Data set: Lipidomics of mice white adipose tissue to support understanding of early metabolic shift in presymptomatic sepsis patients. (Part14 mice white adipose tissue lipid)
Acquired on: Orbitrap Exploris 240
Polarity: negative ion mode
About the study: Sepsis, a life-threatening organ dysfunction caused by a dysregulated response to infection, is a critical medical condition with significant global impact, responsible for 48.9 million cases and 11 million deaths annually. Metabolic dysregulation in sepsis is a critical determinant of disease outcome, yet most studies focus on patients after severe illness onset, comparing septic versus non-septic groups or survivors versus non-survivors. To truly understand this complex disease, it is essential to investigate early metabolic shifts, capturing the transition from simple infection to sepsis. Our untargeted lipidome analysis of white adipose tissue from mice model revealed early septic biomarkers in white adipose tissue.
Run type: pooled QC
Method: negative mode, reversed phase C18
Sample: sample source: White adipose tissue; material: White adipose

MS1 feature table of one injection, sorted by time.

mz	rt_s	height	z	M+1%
642.033	52	1.7e6	1	57
301.023	52	1.5e6	1	17
568.128	52	8.5e5	1	41
712.029	52	7.7e5	1	73
311.169	52	7.2e5	1	22
425.053	52	5.3e5	1	39
650.066	52	4.3e5	-	-
666.024	52	4.0e5	1	51
607.057	52	3.8e5	-	-
313.078	53	3.2e6	1	27
756.073	53	1.8e6	1	64
445.976	53	1.1e6	1	27
507.983	53	9.0e5	1	33
497.954	53	8.6e5	1	43
592.005	53	7.2e5	1	49
606.056	53	5.7e5	-	-
396.001	53	5.4e5	-	-
460.950	53	4.5e5	-	-
702.000	53	3.4e5	1	57
388.155	53	1.8e6	1	34
651.122	53	9.5e5	1	49
456.005	53	8.7e5	1	38
678.081	53	7.3e5	1	69
697.127	53	6.4e5	1	65
473.054	53	5.6e5	1	28
716.052	53	5.2e5	-	-
717.053	53	4.4e5	-	-
832.072	53	4.3e5	1	77
479.029	53	3.9e5	-	-
474.991	53	3.7e5	-	-
718.049	53	3.5e5	1	49
441.937	54	1.2e6	1	24
451.966	54	9.7e5	1	28
470.978	54	6.8e5	1	30
740.042	54	5.8e5	1	60
525.988	54	4.5e5	1	32
666.059	55	1.1e6	1	52
415.032	55	2.1e6	1	27
209.013	55	1.6e6	-	-
433.956	55	1.3e6	1	26
443.985	55	7.3e5	1	26
423.927	55	5.1e5	-	-
425.925	55	4.3e5	-	-
537.968	57	3.2e5	1	36
473.074	57	5.0e5	1	29
210.950	57	4.4e5	-	-
491.998	57	3.7e5	1	37
225.025	58	5.1e5	-	-
537.931	59	8.4e5	1	30
224.027	59	7.3e5	-	-
547.960	59	5.9e5	1	48
533.059	59	2.1e6	1	41
325.184	59	5.8e5	-	-
501.905	59	3.6e5	-	-
555.979	59	3.4e5	-	-
507.939	60	3.3e6	1	35
551.983	60	2.4e6	1	41
562.012	60	2.1e6	1	40
740.042	60	2.1e6	1	66
517.967	60	1.7e6	1	34
497.910	60	1.5e6	1	35
612.330	60	6.1e5	-	-
233.155	60	4.1e5	-	-
359.084	61	3.2e6	1	24
716.052	61	1.4e6	1	63
651.122	61	7.6e5	-	-
519.006	61	6.9e5	1	43
401.052	61	5.5e5	-	-
652.122	61	5.4e5	1	64
349.055	61	4.8e5	-	-
678.080	61	3.4e5	-	-
756.073	62	3.0e6	1	68
816.040	62	1.1e6	1	61
565.012	62	8.1e5	1	44
475.053	62	6.5e5	-	-
579.065	62	4.0e5	-	-
573.908	62	3.7e5	-	-
533.997	63	2.0e6	1	36
906.090	63	1.1e6	1	69
524.278	63	1.1e6	-	-
892.038	63	8.7e5	-	-
477.050	63	8.0e5	-	-
894.038	63	5.6e5	1	67
509.040	63	3.7e5	-	-
295.228	63	3.6e5	-	-
671.099	63	2.9e6	1	51
599.060	63	2.9e6	1	52
521.082	63	2.3e6	1	42
375.024	63	1.2e6	-	-
431.032	63	1.1e6	1	37
452.072	63	1.1e6	-	-
588.330	63	1.0e6	1	39
495.049	63	9.1e5	1	40
447.063	63	5.1e5	1	44
536.946	63	4.7e5	-	-
461.078	63	4.1e5	-	-
357.013	63	3.9e5	-	-
549.917	63	3.9e5	-	-
282.995	63	3.8e5	-	-
538.314	63	3.6e5	-	-
551.915	63	3.5e5	-	-
909.082	63	3.4e5	-	-
446.085	63	3.3e5	-	-
203.087	64	2.5e6	-	-
345.032	64	2.0e6	1	16
317.037	64	1.8e6	1	23
393.070	64	1.7e6	-	-
802.139	64	1.3e6	-	-
439.076	64	1.3e6	-	-
517.935	64	1.2e6	1	31
203.074	64	7.4e5	-	-
201.071	64	6.4e5	-	-
445.084	64	4.8e5	-	-
293.212	64	3.5e5	-	-
564.330	65	2.1e6	1	29
801.138	65	1.6e6	-	-
470.019	65	7.9e5	-	-
573.033	65	4.1e5	-	-
500.278	65	1.3e6	1	23
582.002	65	9.6e5	1	43
553.048	65	4.5e5	-	-
387.097	65	4.1e5	-	-
423.074	65	3.2e5	-	-
845.165	66	1.5e6	1	73
864.090	66	1.5e6	1	77
571.973	66	9.1e5	1	56
221.155	66	7.6e5	-	-
826.117	66	6.4e5	-	-
534.969	66	4.3e5	1	43
487.022	66	3.8e5	-	-
860.066	67	1.1e6	1	59
814.060	67	1.1e6	1	72
850.037	67	6.6e5	1	85
339.200	67	4.1e5	-	-
545.912	67	3.7e5	-	-
535.019	67	1.9e6	1	39
519.995	67	9.0e5	1	41
530.024	67	8.0e5	-	-
544.997	67	5.5e5	1	34
547.073	67	5.1e5	1	42
497.910	67	4.9e5	-	-
600.008	67	3.7e5	1	29
543.915	67	3.5e5	-	-
475.071	67	3.5e5	-	-
515.957	68	1.3e6	1	35
905.112	68	4.6e5	-	-
904.110	68	4.1e5	-	-
476.278	68	3.6e5	1	33
551.983	68	2.6e6	1	44
533.059	68	2.3e6	1	44
562.012	68	1.9e6	1	39
528.273	68	5.4e5	-	-
609.038	70	2.9e6	1	41
617.934	70	7.9e5	1	37
627.963	70	5.0e5	1	43
934.085	70	3.7e5	1	80
551.051	71	8.0e5	1	31
599.060	71	4.1e5	1	55
583.955	72	6.9e5	-	-
589.954	72	3.3e5	1	43
297.047	73	2.4e6	-	-
298.047	73	4.9e5	-	-
299.043	73	3.2e5	-	-
636.031	74	1.8e6	1	44
607.077	74	1.6e6	1	44
611.949	74	3.6e5	1	46
626.002	74	1.9e6	1	50
489.050	76	2.8e6	1	37
507.975	76	2.5e6	1	36
518.004	76	1.2e6	1	34
497.946	76	9.1e5	1	36
283.031	76	6.7e5	-	-
581.958	76	1.2e6	1	45
571.929	76	8.7e5	1	36
564.034	76	6.7e5	-	-
565.031	76	4.8e5	1	21
219.845	78	4.7e5	-	-
473.283	78	4.1e5	1	32
547.093	78	3.3e5	1	35
206.973	78	2.4e6	1	5
210.950	78	6.2e5	-	-
256.955	78	5.5e5	-	-
566.346	80	1.7e6	1	31
951.156	80	6.1e5	1	63
549.988	80	5.7e5	1	32
818.179	80	5.4e5	1	58
1055.127	80	3.6e5	1	85
464.096	81	2.9e6	-	-
904.110	81	2.8e6	1	70
927.197	81	2.3e6	1	87
591.955	81	1.1e6	1	44
526.091	81	1.1e6	1	41
551.069	81	8.6e5	1	32
511.098	81	8.1e5	1	33
978.115	81	5.1e5	1	70
574.990	81	3.9e5	-	-
1018.084	81	3.9e5	-	-
1016.085	81	3.7e5	-	-
608.017	81	3.5e5	-	-
672.008	81	3.3e5	-	-
489.091	81	3.3e5	-	-
610.966	81	3.3e5	-	-
507.061	82	3.2e5	1	38
523.988	82	3.1e6	-	-
890.078	82	7.8e5	-	-
828.112	82	6.9e5	1	77
514.960	82	6.8e5	-	-
423.074	82	4.2e5	-	-
571.929	83	2.9e6	1	38
575.924	83	8.9e5	-	-
888.079	83	8.5e5	-	-
962.097	83	2.5e6	1	77
298.047	83	2.3e6	-	-
902.131	83	1.8e6	1	81
299.043	83	1.7e6	-	-
483.040	83	5.1e5	-	-
608.039	84	2.6e6	1	28
580.087	84	2.5e6	1	32
226.007	84	1.4e6	1	14
227.005	84	1.2e6	-	-
595.015	84	3.8e5	-	-
549.090	84	3.8e5	-	-
1012.126	85	3.6e6	1	84
573.390	85	3.4e6	1	34
993.202	85	2.9e6	1	94
478.294	85	9.9e5	-	-
561.040	85	8.4e5	1	47
1440.272	85	7.0e5	-	-
621.091	85	6.7e5	-	-
647.990	85	6.6e5	-	-
203.074	85	6.2e5	-	-
431.032	85	5.6e5	-	-
628.068	85	4.1e5	-	-
544.038	85	4.0e5	-	-
507.121	85	3.0e6	1	46
419.051	85	2.1e6	1	24
491.090	85	1.9e6	1	38
497.093	85	1.5e6	1	44
487.112	85	1.4e6	1	44
590.042	85	7.8e5	-	-
523.062	85	7.6e5	1	42
452.278	85	7.5e5	-	-
301.006	85	6.2e5	-	-
533.118	85	5.8e5	-	-
567.350	85	5.4e5	-	-
931.226	85	5.1e5	1	78
313.078	85	4.4e5	-	-
949.177	85	4.2e5	-	-
282.995	85	3.7e5	-	-
570.846	85	3.3e5	-	-
551.012	85	3.3e5	-	-
445.084	86	2.5e6	1	45
589.955	86	2.3e6	-	-
597.985	86	2.2e6	1	62
203.087	86	2.0e6	-	-
377.039	86	1.2e6	1	19
974.154	86	8.5e5	1	86
626.002	86	8.0e5	-	-
609.015	86	6.2e5	-	-
201.071	86	5.3e5	-	-
607.007	86	4.6e5	-	-
285.065	86	4.6e5	-	-
534.118	86	4.2e5	-	-
1442.269	86	3.4e5	-	-
441.032	86	3.4e5	-	-
997.198	87	1.0e6	1	47
591.952	87	9.6e5	-	-
1439.275	87	5.6e5	-	-
591.044	87	4.9e5	1	46
357.014	87	4.9e5	-	-
645.072	87	4.7e5	-	-
407.156	87	4.0e5	-	-
1438.272	87	3.9e5	-	-
1015.124	87	2.5e6	1	73
493.069	87	2.2e6	1	40
674.026	87	5.6e5	1	40
551.087	87	5.5e5	-	-
648.990	87	3.5e5	-	-
645.992	88	9.4e5	1	60
623.955	88	6.8e5	1	34
627.067	88	6.3e5	-	-
505.051	88	4.1e5	-	-
589.979	89	1.9e6	1	34
594.014	89	9.4e5	-	-
656.021	89	8.1e5	1	57
485.338	89	6.7e5	-	-
604.043	89	6.0e5	1	48
608.987	89	4.8e5	-	-
621.957	89	4.6e5	-	-
593.096	89	3.4e5	-	-
387.097	89	1.2e6	1	36
583.985	89	4.4e5	1	49
619.016	89	4.3e5	-	-
678.978	90	1.1e6	1	27
433.103	91	2.0e6	1	32
637.053	91	1.7e6	1	53
581.957	91	1.6e6	1	40
655.977	91	1.1e6	1	54
299.026	91	1.0e6	-	-
591.987	91	9.9e5	1	39
666.004	91	5.9e5	1	44
426.103	91	3.8e5	-	-
521.991	91	3.5e5	1	46
563.033	92	2.3e6	1	42
549.070	92	9.9e5	1	31
571.929	92	7.3e5	1	43
645.948	92	5.8e5	1	51
609.059	93	1.9e6	1	51
627.982	93	1.7e6	1	50
638.010	93	9.7e5	1	48
575.070	93	1.1e6	1	49
1040.073	93	3.6e5	1	70
631.978	93	3.5e5	-	-
998.074	93	3.2e5	1	82
521.082	94	3.4e6	1	47
371.066	94	2.6e6	1	29
653.086	94	1.8e6	1	42
585.099	94	1.1e6	1	45
1054.126	94	1.0e6	1	101
1132.104	94	6.2e5	1	110
602.088	94	4.6e5	1	52
599.056	94	4.1e5	-	-
1008.103	94	3.6e5	1	95
495.048	94	3.4e5	1	28
673.987	95	3.1e6	1	45
663.958	95	1.9e6	1	56
684.015	95	1.9e6	1	48
609.036	95	1.5e6	1	42
667.952	95	7.6e5	1	35
617.934	95	5.6e5	1	45
436.283	97	6.3e5	1	20
700.021	99	1.8e6	1	58
681.096	99	1.5e6	1	55
655.976	100	1.6e6	1	54
710.049	100	1.1e6	1	61
516.108	100	3.4e5	1	24
299.026	100	1.2e6	-	-
478.134	100	1.0e6	1	23
666.005	100	1.0e6	1	57
488.163	100	5.6e5	1	22
498.192	100	3.4e5	1	33
691.953	101	2.6e6	1	46
521.082	101	2.6e6	1	42
701.982	101	2.3e6	1	57
695.948	101	9.1e5	1	38
712.010	101	7.9e5	1	60
683.922	101	4.8e5	1	47
716.034	101	3.9e5	1	65
681.924	101	3.7e5	1	63
431.123	103	2.2e6	1	30
547.092	103	1.4e6	1	39
555.988	103	8.1e5	1	41
477.129	103	7.4e5	-	-
576.046	103	3.4e5	1	28
637.054	103	2.2e6	1	45
566.017	103	9.5e5	1	38
645.948	103	9.4e5	1	49
533.040	104	1.5e6	1	30
551.965	104	6.8e5	1	35
541.936	104	3.6e5	1	42
561.994	104	3.3e5	1	48
514.111	105	4.3e5	1	30
578.086	107	3.0e6	-	-
588.979	107	9.2e5	-	-
210.950	107	6.1e5	-	-
256.955	107	5.8e5	-	-
594.014	107	3.9e5	1	48
445.079	108	8.8e5	1	30
541.980	108	4.9e5	1	36
219.845	108	4.8e5	-	-
485.964	108	3.3e5	1	32
491.998	108	3.1e6	1	32
502.027	108	2.5e6	1	33
481.969	108	1.5e6	1	29
516.079	108	4.6e5	1	55
506.050	108	4.0e5	1	31
440.027	108	3.8e5	1	37
552.009	108	3.7e5	1	43
563.069	109	5.2e5	1	43
655.060	110	1.3e6	1	48
661.979	110	1.2e6	1	48
673.984	110	8.6e5	1	58
665.955	110	4.9e5	1	55
581.994	110	4.7e5	1	39
684.013	110	4.1e5	-	-
710.049	110	7.3e5	1	59
672.008	110	6.2e5	1	47
663.959	110	4.3e5	1	57
682.037	110	3.4e5	1	42
371.066	111	1.8e6	1	34
651.108	111	1.6e6	1	54
573.091	111	1.2e6	1	41
600.109	111	5.4e5	1	62
357.013	112	3.4e6	1	28
653.081	112	9.2e5	1	56
567.088	112	8.6e5	1	41
519.103	112	5.1e5	1	55
493.069	112	4.0e5	1	53
300.026	112	1.7e6	-	-
449.043	112	1.5e6	1	39
